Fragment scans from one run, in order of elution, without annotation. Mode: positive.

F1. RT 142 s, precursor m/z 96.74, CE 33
```text
(68.96 | 6)
(96.87 | 999)
```

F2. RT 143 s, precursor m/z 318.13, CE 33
```text
(120.98 | 47)
(179.08 | 70)
(180.17 | 65)
(187.15 | 147)
(204.98 | 748)
(223.09 | 21)
(229.07 | 349)
(247.04 | 623)
(265.16 | 999)
(282.91 | 59)
(286.23 | 21)
(299.26 | 36)
(300.39 | 160)
(301.08 | 714)
```

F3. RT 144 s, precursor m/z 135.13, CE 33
```text
(72.97 | 65)
(88.21 | 29)
(88.86 | 999)
(106.96 | 29)
(116.93 | 106)
(134.97 | 270)
```

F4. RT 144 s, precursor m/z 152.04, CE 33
```text
(88.98 | 23)
(122.98 | 463)
(124.02 | 91)
(133.12 | 62)
(134.07 | 65)
(135.01 | 999)
(152.01 | 58)
```

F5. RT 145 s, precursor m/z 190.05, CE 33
```text
(173.01 | 999)
```

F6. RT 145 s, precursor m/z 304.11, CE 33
```text
(110.98 | 21)
(198.96 | 177)
(285.32 | 36)
(286.85 | 999)
```

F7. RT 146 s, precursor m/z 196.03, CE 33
```text
(163.28 | 182)
(163.92 | 999)
(177.07 | 33)
(177.97 | 57)
(179.01 | 31)
(181.61 | 57)
```

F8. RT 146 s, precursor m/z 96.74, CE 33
```text
(95.88 | 774)
(96.90 | 999)
```

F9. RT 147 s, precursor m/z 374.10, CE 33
```text
(177.07 | 205)
(180.11 | 32)
(195.06 | 999)
(356.30 | 25)
(357.04 | 59)
```

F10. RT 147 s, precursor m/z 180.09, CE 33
```text
(123.06 | 22)
(131.92 | 138)
(133.01 | 594)
(134.08 | 521)
(135.04 | 102)
(137.14 | 30)
(146.93 | 24)
(147.94 | 42)
(150.91 | 260)
(152.06 | 56)
(160.96 | 99)
(162.22 | 154)
(163.00 | 999)
(166.06 | 21)
(180.02 | 23)
```

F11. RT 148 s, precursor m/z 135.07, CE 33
```text
(88.86 | 999)
(106.98 | 45)
(116.99 | 36)
(135.04 | 343)
```

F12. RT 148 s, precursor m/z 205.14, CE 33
```text
(149.02 | 122)
(160.04 | 94)
(168.92 | 91)
(169.86 | 269)
(174.03 | 45)
(186.14 | 500)
(187.10 | 999)
(187.92 | 98)
```

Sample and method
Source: Nicotiana tabacum
Material: leaf
Method: LC-MS positive ion mode, Thermo LTQ
Strain: White Burley
Dataset: M-CMV infected Nicotiana tabacum
